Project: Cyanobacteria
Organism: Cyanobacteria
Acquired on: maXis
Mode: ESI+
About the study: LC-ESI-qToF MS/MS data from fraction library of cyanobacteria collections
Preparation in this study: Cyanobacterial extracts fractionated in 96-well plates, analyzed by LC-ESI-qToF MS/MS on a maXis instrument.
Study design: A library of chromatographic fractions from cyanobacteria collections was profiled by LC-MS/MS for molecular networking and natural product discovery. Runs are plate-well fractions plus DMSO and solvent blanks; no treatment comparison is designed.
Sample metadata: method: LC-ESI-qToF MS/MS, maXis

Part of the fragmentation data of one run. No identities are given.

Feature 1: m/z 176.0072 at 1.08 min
1) 97.994 (52%)
2) 101.003 (32%)
3) 107.000 (68%)
4) 107.998 (12%)
5) 116.005 (100%)
6) 117.005 (21%)
7) 120.001 (11%)
8) 125.017 (14%)
9) 130.006 (12%)
10) 134.959 (9%)
11) 136.934 (12%)
12) 137.002 (67%)
13) 137.998 (18%)
14) 140.013 (9%)
15) 140.950 (9%)
16) 146.007 (88%)
17) 147.002 (18%)
18) 156.959 (19%)
19) 156.984 (9%)
20) 158.033 (10%)
21) 158.955 (9%)
22) 173.984 (9%)

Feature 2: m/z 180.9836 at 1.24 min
1) 65.066 (7%)
2) 97.968 (16%)
3) 100.855 (6%)
4) 101.003 (100%)
5) 102.009 (7%)
6) 103.000 (5%)
7) 105.977 (7%)
8) 112.952 (8%)
9) 114.986 (12%)
10) 123.992 (6%)
11) 134.918 (13%)
12) 135.941 (5%)
13) 140.007 (7%)
14) 140.959 (6%)
15) 141.009 (7%)
16) 141.961 (21%)
17) 142.958 (6%)
18) 144.986 (27%)
19) 146.004 (10%)
20) 162.972 (33%)
21) 163.978 (6%)
22) 180.985 (7%)

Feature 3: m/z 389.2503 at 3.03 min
1) 137.967 (11%)
2) 150.090 (11%)
3) 153.098 (12%)
4) 155.114 (10%)
5) 173.079 (12%)
6) 229.150 (20%)
7) 252.085 (10%)
8) 263.053 (12%)
9) 272.123 (10%)
10) 281.106 (10%)
11) 298.159 (11%)
12) 300.038 (10%)
13) 308.992 (10%)
14) 309.062 (10%)
15) 313.116 (9%)
16) 325.000 (12%)
17) 344.177 (10%)
18) 357.176 (10%)
19) 373.184 (18%)
20) 380.699 (10%)
21) 387.242 (20%)
22) 389.252 (100%)

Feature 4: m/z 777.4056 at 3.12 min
1) 98.059 (4%)
2) 164.107 (43%)
3) 165.109 (4%)
4) 208.098 (6%)
5) 210.112 (8%)
6) 211.121 (5%)
7) 236.091 (4%)
8) 277.190 (7%)
9) 278.193 (4%)
10) 308.130 (6%)
11) 340.151 (6%)
12) 345.182 (4%)
13) 358.158 (6%)
14) 376.228 (5%)
15) 398.149 (6%)
16) 420.254 (6%)
17) 473.227 (46%)
18) 474.229 (11%)
19) 483.216 (5%)
20) 586.299 (4%)
21) 775.370 (4%)
22) 777.406 (100%)

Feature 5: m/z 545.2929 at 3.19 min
1) 157.044 (9%)
2) 183.032 (11%)
3) 183.102 (10%)
4) 185.035 (9%)
5) 203.048 (9%)
6) 220.093 (8%)
7) 272.040 (12%)
8) 281.142 (10%)
9) 331.099 (44%)
10) 332.132 (9%)
11) 333.115 (12%)
12) 373.153 (10%)
13) 387.163 (15%)
14) 419.229 (9%)
15) 424.433 (9%)
16) 445.102 (9%)
17) 448.703 (10%)
18) 471.221 (35%)
19) 472.221 (16%)
20) 485.245 (9%)
21) 520.821 (9%)
22) 545.294 (100%)

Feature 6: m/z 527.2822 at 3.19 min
1) 113.969 (9%)
2) 193.133 (9%)
3) 223.097 (9%)
4) 243.118 (9%)
5) 259.079 (10%)
6) 262.739 (11%)
7) 265.080 (9%)
8) 270.876 (9%)
9) 278.233 (10%)
10) 321.107 (10%)
11) 328.136 (10%)
12) 330.010 (12%)
13) 365.235 (11%)
14) 401.203 (9%)
15) 412.985 (9%)
16) 414.288 (9%)
17) 450.953 (9%)
18) 458.252 (9%)
19) 463.203 (10%)
20) 489.138 (10%)
21) 520.322 (10%)
22) 527.281 (100%)

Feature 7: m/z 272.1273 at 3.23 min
1) 120.051 (7%)
2) 130.963 (6%)
3) 160.041 (6%)
4) 166.999 (6%)
5) 198.074 (6%)
6) 200.103 (6%)
7) 207.137 (6%)
8) 212.109 (6%)
9) 218.046 (7%)
10) 221.125 (7%)
11) 228.063 (6%)
12) 229.149 (7%)
13) 230.084 (6%)
14) 237.083 (11%)
15) 244.100 (6%)
16) 254.120 (6%)
17) 258.116 (13%)
18) 263.120 (6%)
19) 264.130 (17%)
20) 265.124 (7%)
21) 270.199 (10%)
22) 272.127 (100%)

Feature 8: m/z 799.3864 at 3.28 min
1) 176.090 (3%)
2) 178.122 (3%)
3) 187.092 (5%)
4) 233.125 (3%)
5) 268.116 (3%)
6) 335.219 (3%)
7) 345.183 (12%)
8) 380.159 (3%)
9) 390.210 (3%)
10) 442.224 (3%)
11) 453.150 (3%)
12) 460.244 (4%)
13) 590.287 (6%)
14) 645.289 (3%)
15) 663.301 (3%)
16) 755.362 (7%)
17) 756.361 (5%)
18) 781.373 (16%)
19) 782.376 (7%)
20) 783.383 (3%)
21) 784.364 (3%)
22) 799.390 (100%)

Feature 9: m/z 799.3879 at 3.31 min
1) 186.088 (13%)
2) 187.093 (5%)
3) 261.062 (4%)
4) 345.177 (19%)
5) 346.190 (6%)
6) 362.136 (8%)
7) 380.154 (6%)
8) 413.225 (5%)
9) 451.188 (8%)
10) 479.229 (4%)
11) 645.286 (5%)
12) 663.299 (4%)
13) 678.331 (5%)
14) 755.369 (8%)
15) 756.372 (6%)
16) 757.365 (4%)
17) 758.364 (4%)
18) 781.377 (26%)
19) 782.372 (13%)
20) 783.382 (9%)
21) 784.407 (6%)
22) 799.390 (100%)

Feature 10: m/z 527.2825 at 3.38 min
1) 164.084 (1%)
2) 182.822 (1%)
3) 191.176 (1%)
4) 208.105 (1%)
5) 258.178 (1%)
6) 259.071 (1%)
7) 272.129 (2%)
8) 283.072 (1%)
9) 288.032 (1%)
10) 317.165 (1%)
11) 340.083 (1%)
12) 365.230 (4%)
13) 366.231 (1%)
14) 372.104 (1%)
15) 394.060 (1%)
16) 449.126 (1%)
17) 451.148 (1%)
18) 506.160 (1%)
19) 524.290 (2%)
20) 524.777 (1%)
21) 525.189 (1%)
22) 527.282 (100%)

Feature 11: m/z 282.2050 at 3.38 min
1) 112.996 (7%)
2) 138.028 (8%)
3) 144.060 (7%)
4) 148.067 (7%)
5) 164.987 (7%)
6) 180.082 (7%)
7) 184.143 (8%)
8) 187.071 (7%)
9) 199.949 (7%)
10) 201.074 (7%)
11) 203.017 (8%)
12) 203.103 (100%)
13) 204.114 (8%)
14) 224.082 (14%)
15) 226.068 (8%)
16) 238.092 (24%)
17) 239.039 (7%)
18) 241.127 (8%)
19) 272.124 (15%)
20) 273.118 (8%)
21) 275.039 (8%)
22) 282.204 (27%)

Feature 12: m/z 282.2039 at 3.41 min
1) 101.002 (7%)
2) 105.069 (8%)
3) 111.014 (8%)
4) 119.013 (7%)
5) 138.028 (8%)
6) 149.139 (7%)
7) 155.104 (7%)
8) 158.992 (7%)
9) 177.170 (7%)
10) 179.965 (8%)
11) 193.097 (7%)
12) 203.103 (100%)
13) 204.104 (17%)
14) 219.082 (8%)
15) 220.085 (8%)
16) 221.109 (24%)
17) 222.121 (7%)
18) 224.082 (8%)
19) 230.078 (8%)
20) 239.110 (7%)
21) 272.131 (8%)
22) 282.208 (11%)
